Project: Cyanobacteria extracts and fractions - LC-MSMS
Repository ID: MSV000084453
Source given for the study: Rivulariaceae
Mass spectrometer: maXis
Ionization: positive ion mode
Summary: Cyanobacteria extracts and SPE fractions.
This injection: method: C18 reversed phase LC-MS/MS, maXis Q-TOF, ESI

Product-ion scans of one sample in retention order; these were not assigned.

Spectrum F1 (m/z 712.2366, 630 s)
355.0618 : 6 / 356.0594 : 4
427.2780 : 4 / 436.2230 : 9
439.1940 : 11 / 440.2003 : 5
495.2699 : 14 / 496.2690 : 18
551.3217 : 10 / 552.3337 : 23
553.3319 : 8 / 607.3890 : 8
608.3900 : 16 / 609.4001 : 6
641.5070 : 13 / 663.4503 : 5
664.4547 : 16 / 665.4578 : 6
709.1343 : 10 / 709.4802 : 16
709.5593 : 100 / 710.1277 : 5
710.1752 : 5 / 710.4805 : 5
710.5628 : 78

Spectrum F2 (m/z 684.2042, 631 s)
73.0107 : 9 / 147.0404 : 9
149.0200 : 20 / 167.0321 : 21
207.0133 : 10 / 221.0664 : 23
222.0676 : 4 / 223.0457 : 8
225.0252 : 35 / 226.0258 : 8
227.0202 : 4 / 239.0779 : 42
240.0796 : 11 / 266.9850 : 8
281.0379 : 10 / 284.9957 : 19
285.9974 : 6 / 295.0906 : 5
299.0485 : 26 / 300.0505 : 6
341.0082 : 37 / 342.0075 : 11
343.0012 : 7 / 355.0605 : 57
356.0607 : 20 / 357.0584 : 10
359.0199 : 100 / 360.0189 : 31
361.0172 : 19 / 400.9763 : 8
418.9877 : 10 / 419.9900 : 5
429.0819 : 58 / 430.0831 : 25
431.0809 : 14 / 474.9982 : 5

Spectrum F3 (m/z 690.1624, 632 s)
73.0109 : 8 / 149.0195 : 15
167.0332 : 14 / 221.0654 : 16
225.0245 : 22 / 226.0250 : 8
227.0224 : 9 / 239.0788 : 25
240.0789 : 18 / 241.0777 : 15
283.0362 : 8 / 284.9955 : 8
299.0513 : 10 / 300.0506 : 12
301.0478 : 13 / 302.0455 : 11
341.0078 : 12 / 342.0080 : 12
343.0050 : 21 / 344.0078 : 11
355.0606 : 15 / 356.0611 : 25
357.0582 : 35 / 358.0587 : 22
359.0206 : 27 / 359.0535 : 9
360.0199 : 36 / 361.0177 : 61
362.0181 : 35 / 363.0158 : 12
429.0806 : 10 / 430.0843 : 25
431.0817 : 36 / 432.0800 : 36
433.0785 : 20 / 690.1595 : 100

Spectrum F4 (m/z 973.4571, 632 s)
583.2531 : 4 / 837.4817 : 100
838.4842 : 60 / 839.4794 : 18
840.4843 : 4 / 905.4792 : 8

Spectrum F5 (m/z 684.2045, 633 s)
73.0108 : 11 / 147.0398 : 9
149.0201 : 19 / 167.0326 : 20
207.0128 : 8 / 221.0662 : 23
222.0678 : 5 / 223.0464 : 8
225.0255 : 36 / 226.0261 : 5
239.0784 : 48 / 240.0784 : 8
241.0767 : 5 / 266.9847 : 8
281.0381 : 12 / 284.9960 : 21
285.9963 : 5 / 295.0893 : 5
299.0496 : 28 / 300.0504 : 7
341.0078 : 39 / 342.0074 : 10
343.0027 : 7 / 355.0604 : 64
356.0613 : 22 / 357.0575 : 11
359.0193 : 100 / 360.0203 : 31
361.0184 : 21 / 400.9778 : 7
418.9905 : 10 / 429.0824 : 69
430.0831 : 26 / 431.0817 : 15
474.9986 : 5 / 684.2038 : 4

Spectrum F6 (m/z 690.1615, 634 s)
73.0113 : 13 / 147.0384 : 11
149.0199 : 21 / 167.0319 : 36
221.0658 : 20 / 222.0689 : 16
223.0637 : 19 / 225.0243 : 29
226.0250 : 22 / 227.0228 : 16
239.0778 : 35 / 240.0782 : 35
241.0766 : 28 / 286.9946 : 14
299.0518 : 22 / 300.0489 : 18
301.0497 : 19 / 341.0092 : 21
342.0068 : 21 / 343.0067 : 29
344.0099 : 22 / 345.0040 : 11
355.0627 : 25 / 356.0598 : 40
357.0588 : 58 / 358.0584 : 36
359.0198 : 39 / 360.0193 : 64
361.0180 : 100 / 362.0174 : 54
363.0188 : 18 / 430.0813 : 23
431.0799 : 78 / 432.0789 : 54
433.0776 : 20 / 690.1610 : 70

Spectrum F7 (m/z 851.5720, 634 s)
226.9333 : 5 / 346.1790 : 9
390.1723 : 7 / 513.2411 : 4
527.2704 : 9 / 528.2666 : 8
541.2448 : 23 / 542.2441 : 8
555.2626 : 6 / 570.2461 : 5
572.2625 : 11 / 573.2678 : 100
574.2739 : 37 / 575.2292 : 4
575.2732 : 6 / 613.2252 : 4
781.5847 : 19 / 782.5862 : 9
783.5901 : 5 / 807.5873 : 6
808.5768 : 4 / 849.6127 : 5
851.5719 : 16

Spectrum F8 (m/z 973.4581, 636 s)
628.2149 : 5 / 837.4820 : 100
838.4822 : 52 / 839.4841 : 18
840.4864 : 6 / 905.4689 : 7
906.4731 : 4

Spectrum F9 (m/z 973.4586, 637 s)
659.2724 : 4 / 660.2755 : 4
663.2419 : 4 / 695.2714 : 4
837.4806 : 100 / 838.4834 : 46
839.4843 : 20 / 840.4822 : 7
905.4688 : 6 / 906.4689 : 6
927.4520 : 6

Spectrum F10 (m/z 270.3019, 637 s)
83.0513 : 3 / 184.1890 : 4
186.2007 : 27 / 226.2359 : 18
227.2388 : 4 / 230.1212 : 4
270.3012 : 100

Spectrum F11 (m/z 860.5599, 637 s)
237.0637 : 4 / 351.2412 : 6
353.2566 : 7 / 355.0601 : 5
359.0134 : 5 / 577.2605 : 5
579.2744 : 5 / 589.4791 : 100
590.4861 : 33 / 591.4874 : 9
815.5010 : 58 / 816.5012 : 31
817.5018 : 12

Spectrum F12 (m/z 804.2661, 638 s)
237.0624 : 100 / 238.0633 : 23
239.0609 : 12 / 311.0881 : 6

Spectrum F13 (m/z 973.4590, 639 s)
628.2106 : 4 / 659.2706 : 9
660.2648 : 6 / 837.4811 : 100
838.4890 : 37 / 839.4874 : 17
840.4849 : 5 / 905.4802 : 12

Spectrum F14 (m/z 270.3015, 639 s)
97.0698 : 4 / 132.9589 : 3
172.0660 : 4 / 184.1885 : 3
186.2008 : 41 / 187.2038 : 4
226.2343 : 15 / 270.3016 : 100

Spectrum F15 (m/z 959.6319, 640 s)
503.2457 : 13 / 504.2439 : 4
520.2492 : 3 / 521.2502 : 7
522.2574 : 6 / 547.2291 : 3
565.2442 : 24 / 566.2504 : 13
572.1810 : 4 / 593.3058 : 3
594.3164 : 6 / 595.3220 : 4
606.2441 : 8 / 607.2557 : 27
608.2550 : 13 / 621.3058 : 20
622.3080 : 11 / 625.2582 : 3
628.2072 : 3 / 645.2086 : 4
681.3300 : 54 / 682.3349 : 23
683.3340 : 8 / 799.5605 : 12
800.5559 : 12 / 809.2201 : 3
837.4891 : 6 / 838.5023 : 4
843.5492 : 3 / 885.5605 : 46
886.5634 : 32 / 887.5623 : 10
888.5678 : 4 / 900.6098 : 3
956.5492 : 3 / 959.6322 : 100

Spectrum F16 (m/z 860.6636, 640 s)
226.9339 : 2 / 237.0602 : 5
351.2438 : 5 / 353.2576 : 4
355.0576 : 3 / 577.2627 : 4
579.2803 : 4 / 583.2487 : 2
589.4797 : 44 / 590.4818 : 17
591.4859 : 4 / 815.4954 : 18
816.4995 : 9 / 817.5032 : 5
858.5997 : 2 / 860.6632 : 100

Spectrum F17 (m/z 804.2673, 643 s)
237.0625 : 100 / 238.0633 : 21
239.0607 : 10 / 311.0863 : 7

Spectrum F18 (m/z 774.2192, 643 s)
73.0122 : 5 / 163.0359 : 7
167.0323 : 8 / 181.0507 : 7
182.0535 : 4 / 221.0663 : 8
225.0278 : 11 / 237.0612 : 100
238.0631 : 34 / 239.0693 : 10
240.0626 : 7 / 281.0364 : 7
299.0472 : 42 / 300.0494 : 11
301.0484 : 11 / 311.0847 : 8
327.9547 : 4 / 341.0056 : 7
342.0129 : 4 / 355.0609 : 23
356.0529 : 4 / 359.0184 : 21
361.0236 : 5 / 371.0547 : 4
415.0284 : 13 / 416.0273 : 6
417.0337 : 5 / 429.0807 : 13
475.0033 : 5 / 503.1068 : 17
504.1054 : 6 / 505.1045 : 8

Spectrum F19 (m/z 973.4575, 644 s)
635.1907 : 4 / 837.4828 : 100
838.4893 : 49 / 839.4902 : 14
905.4639 : 8 / 906.4766 : 5

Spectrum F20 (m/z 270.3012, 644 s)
112.0913 : 3 / 184.1834 : 3
186.2010 : 24 / 187.2033 : 8
226.2355 : 22 / 230.1143 : 3
270.3000 : 100

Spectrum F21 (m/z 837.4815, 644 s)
226.9325 : 1 / 270.9691 : 1
299.1809 : 1 / 301.1918 : 1
329.0175 : 1 / 581.2351 : 7
582.2411 : 3 / 583.2519 : 12
584.2557 : 4 / 585.2579 : 1
615.4914 : 1 / 616.5001 : 1
835.4734 : 1 / 837.4811 : 100

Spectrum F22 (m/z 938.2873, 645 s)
149.0208 : 4 / 223.0448 : 11
225.0252 : 7 / 237.0628 : 63
238.0639 : 13 / 239.0744 : 10
281.0366 : 9 / 284.9973 : 12
297.0693 : 10 / 299.0498 : 27
300.0485 : 8 / 301.0461 : 5
311.0851 : 5 / 341.0079 : 10
355.0603 : 100 / 356.0612 : 37
357.0586 : 19 / 358.0607 : 6
359.0194 : 36 / 360.0193 : 10
361.0159 : 7 / 371.0922 : 43
372.0930 : 16 / 373.0877 : 10
415.0316 : 4 / 429.0822 : 38
430.0829 : 19 / 431.0808 : 10
445.1147 : 17 / 446.1164 : 8
447.1105 : 5 / 503.1063 : 4

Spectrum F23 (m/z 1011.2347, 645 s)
299.0402 : 4 / 373.0640 : 16
447.0848 : 49 / 448.0871 : 21
449.0867 : 9 / 467.0972 : 13
468.1004 : 4 / 521.1071 : 17
522.1093 : 6 / 523.1050 : 5
541.1180 : 37 / 542.1169 : 19
543.1191 : 14 / 544.1133 : 5
615.1400 : 13 / 616.1434 : 7
943.2470 : 100 / 944.2472 : 85
945.2481 : 74 / 946.2435 : 39
947.2439 : 14 / 948.2444 : 6

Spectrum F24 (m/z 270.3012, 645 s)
100.0787 : 3 / 149.0537 : 5
186.2013 : 26 / 187.2044 : 4
204.0397 : 3 / 226.2353 : 21
227.2399 : 4 / 268.2475 : 8
270.3003 : 100

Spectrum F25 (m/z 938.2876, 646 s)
149.0199 : 5 / 167.0320 : 5
221.0677 : 5 / 223.0460 : 11
225.0253 : 8 / 237.0624 : 62
238.0629 : 12 / 239.0711 : 7
266.9840 : 4 / 281.0372 : 10
284.9966 : 13 / 297.0706 : 7
299.0498 : 33 / 300.0507 : 9
301.0469 : 5 / 341.0070 : 13
355.0600 : 100 / 356.0608 : 35
357.0576 : 20 / 359.0193 : 36
360.0198 : 11 / 361.0172 : 7
371.0924 : 39 / 372.0920 : 13
373.0878 : 9 / 415.0299 : 6
429.0820 : 37 / 430.0834 : 16
431.0795 : 9 / 445.1129 : 14
446.1166 : 6

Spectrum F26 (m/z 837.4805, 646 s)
226.9350 : 1 / 270.9716 : 1
329.0169 : 1 / 581.2324 : 6
582.2380 : 2 / 583.2505 : 13
584.2559 : 2 / 585.2534 : 1
615.4959 : 1 / 835.4584 : 1
837.4808 : 100

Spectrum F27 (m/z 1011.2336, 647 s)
373.0645 : 11 / 447.0861 : 46
448.0862 : 18 / 449.0842 : 7
467.0961 : 10 / 521.1061 : 13
522.1069 : 6 / 523.1080 : 5
541.1177 : 42 / 542.1196 : 20
543.1171 : 12 / 544.1172 : 5
615.1395 : 9 / 616.1443 : 7
617.1426 : 4 / 943.2455 : 100
944.2471 : 80 / 945.2457 : 71
946.2447 : 34 / 947.2459 : 15
948.2426 : 6

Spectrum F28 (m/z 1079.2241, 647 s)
943.2451 : 100 / 944.2463 : 80
945.2455 : 71 / 946.2479 : 34
947.2435 : 13 / 948.2461 : 4

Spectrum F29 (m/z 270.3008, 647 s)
85.0657 : 4 / 114.0966 : 3
184.1844 : 4 / 186.2009 : 28
187.2109 : 5 / 226.2365 : 15
227.2352 : 3 / 254.2292 : 3
268.2429 : 4 / 270.3017 : 100

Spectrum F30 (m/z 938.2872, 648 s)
73.0106 : 4 / 149.0192 : 6
167.0320 : 5 / 221.0662 : 4
223.0458 : 12 / 225.0257 : 6
237.0624 : 63 / 238.0631 : 13
239.0743 : 7 / 266.9830 : 5
281.0374 : 11 / 284.9956 : 14
297.0693 : 7 / 299.0489 : 31
300.0504 : 9 / 301.0468 : 5
311.0861 : 4 / 341.0077 : 13
355.0602 : 100 / 356.0608 : 35
357.0589 : 19 / 359.0193 : 35
360.0197 : 10 / 361.0177 : 7
371.0924 : 43 / 372.0925 : 16
373.0833 : 9 / 415.0297 : 6
429.0819 : 39 / 430.0836 : 17
431.0802 : 10 / 445.1137 : 15
446.1145 : 6

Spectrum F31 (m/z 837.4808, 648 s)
210.9464 : 1 / 226.9330 : 1
270.9732 : 1 / 288.9787 : 1
335.2453 : 1 / 581.2353 : 8
582.2455 : 2 / 583.2543 : 11
584.2546 : 3 / 585.2587 : 2
615.4917 : 2 / 616.4916 : 1
835.4704 : 1 / 837.4807 : 100

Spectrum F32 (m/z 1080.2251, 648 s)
943.2463 : 100 / 944.2474 : 78
945.2468 : 75 / 946.2448 : 35
947.2422 : 17 / 948.2449 : 8

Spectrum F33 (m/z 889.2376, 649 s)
73.0099 : 5 / 147.0400 : 8
149.0189 : 17 / 167.0312 : 17
207.0136 : 6 / 221.0666 : 21
225.0247 : 28 / 226.0267 : 6
239.0777 : 51 / 240.0786 : 8
241.0769 : 8 / 281.0381 : 17
284.9954 : 20 / 285.9981 : 5
295.0908 : 7 / 299.0489 : 50
300.0479 : 12 / 301.0499 : 7
341.0068 : 24 / 342.0087 : 10
343.0041 : 8 / 344.9684 : 5
355.0602 : 100 / 356.0615 : 26
357.0598 : 18 / 359.0190 : 79
360.0198 : 17 / 361.0191 : 10
415.0311 : 11 / 416.0305 : 5
418.9883 : 8 / 429.0825 : 49
430.0836 : 24 / 431.0826 : 10
432.0814 : 7 / 593.2358 : 5

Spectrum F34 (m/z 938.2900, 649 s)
149.0198 : 5 / 167.0324 : 5
221.0659 : 4 / 223.0457 : 12
225.0257 : 6 / 237.0622 : 62
238.0641 : 13 / 239.0745 : 8
266.9846 : 4 / 281.0373 : 10
284.9957 : 13 / 297.0701 : 6
299.0494 : 31 / 300.0504 : 7
301.0470 : 4 / 311.0865 : 4
341.0075 : 11 / 355.0605 : 100
356.0612 : 34 / 357.0583 : 18
359.0194 : 34 / 360.0205 : 11
361.0180 : 7 / 371.0930 : 38
372.0931 : 14 / 373.0861 : 8
415.0310 : 6 / 429.0821 : 36
430.0837 : 15 / 431.0806 : 8
445.1143 : 15 / 446.1157 : 6

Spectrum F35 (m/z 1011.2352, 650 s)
373.0641 : 16 / 374.0654 : 5
447.0852 : 53 / 448.0862 : 20
449.0869 : 11 / 467.0989 : 13
468.1016 : 5 / 521.1064 : 14
522.1083 : 7 / 541.1188 : 45
542.1195 : 21 / 543.1180 : 15
544.1220 : 5 / 615.1382 : 15
616.1414 : 7 / 617.1393 : 7
943.2482 : 100 / 944.2478 : 91
945.2460 : 74 / 946.2471 : 40
947.2442 : 17 / 948.2453 : 5

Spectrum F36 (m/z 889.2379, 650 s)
73.0107 : 7 / 147.0401 : 12
149.0198 : 19 / 167.0327 : 25
221.0659 : 34 / 222.0663 : 9
225.0249 : 36 / 226.0262 : 7
239.0785 : 51 / 240.0786 : 10
241.0769 : 7 / 266.9865 : 6
281.0370 : 19 / 282.0377 : 5
284.9951 : 20 / 286.0001 : 5
299.0485 : 62 / 300.0503 : 16
301.0485 : 10 / 341.0089 : 31
342.0072 : 12 / 343.0047 : 6
344.9684 : 6 / 355.0603 : 100
356.0583 : 38 / 357.0582 : 17
359.0193 : 70 / 360.0217 : 35
361.0193 : 19 / 415.0349 : 13
416.0321 : 6 / 418.9890 : 13
429.0815 : 61 / 430.0809 : 24
431.0802 : 15 / 593.2390 : 5

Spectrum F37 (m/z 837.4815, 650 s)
226.9347 : 1 / 299.1859 : 1
301.2003 : 1 / 329.0187 : 1
407.2036 : 1 / 430.9064 : 1
581.2364 : 6 / 582.2408 : 2
583.2552 : 11 / 584.2560 : 2
585.2518 : 1 / 615.4975 : 2
616.4919 : 1 / 834.6179 : 1
835.4655 : 1 / 835.5876 : 1
837.4811 : 100

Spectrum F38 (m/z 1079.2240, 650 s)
943.2468 : 100 / 944.2476 : 74
945.2457 : 70 / 946.2432 : 34
947.2460 : 14 / 948.2424 : 5

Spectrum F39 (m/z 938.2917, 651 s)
73.0100 : 5 / 149.0194 : 6
167.0318 : 7 / 221.0664 : 4
223.0459 : 12 / 225.0255 : 7
237.0625 : 71 / 238.0628 : 13
239.0753 : 11 / 266.9831 : 4
281.0374 : 8 / 284.9960 : 16
297.0715 : 7 / 299.0493 : 36
300.0497 : 9 / 301.0485 : 6
311.0871 : 6 / 341.0085 : 17
342.0093 : 4 / 355.0609 : 100
356.0619 : 35 / 357.0579 : 20
359.0192 : 38 / 360.0207 : 13
361.0161 : 10 / 371.0930 : 41
372.0942 : 14 / 373.0851 : 9
415.0316 : 7 / 429.0823 : 43
430.0849 : 15 / 431.0805 : 10
445.1147 : 15 / 446.1147 : 5

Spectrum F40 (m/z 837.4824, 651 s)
226.9291 : 1 / 270.9755 : 1
299.1848 : 1 / 301.2033 : 1
329.0163 : 1 / 581.2403 : 8
582.2408 : 3 / 583.2505 : 13
584.2566 : 3 / 585.2603 : 1
613.4791 : 1 / 615.4924 : 2
834.6042 : 1 / 835.4696 : 1
837.4822 : 100
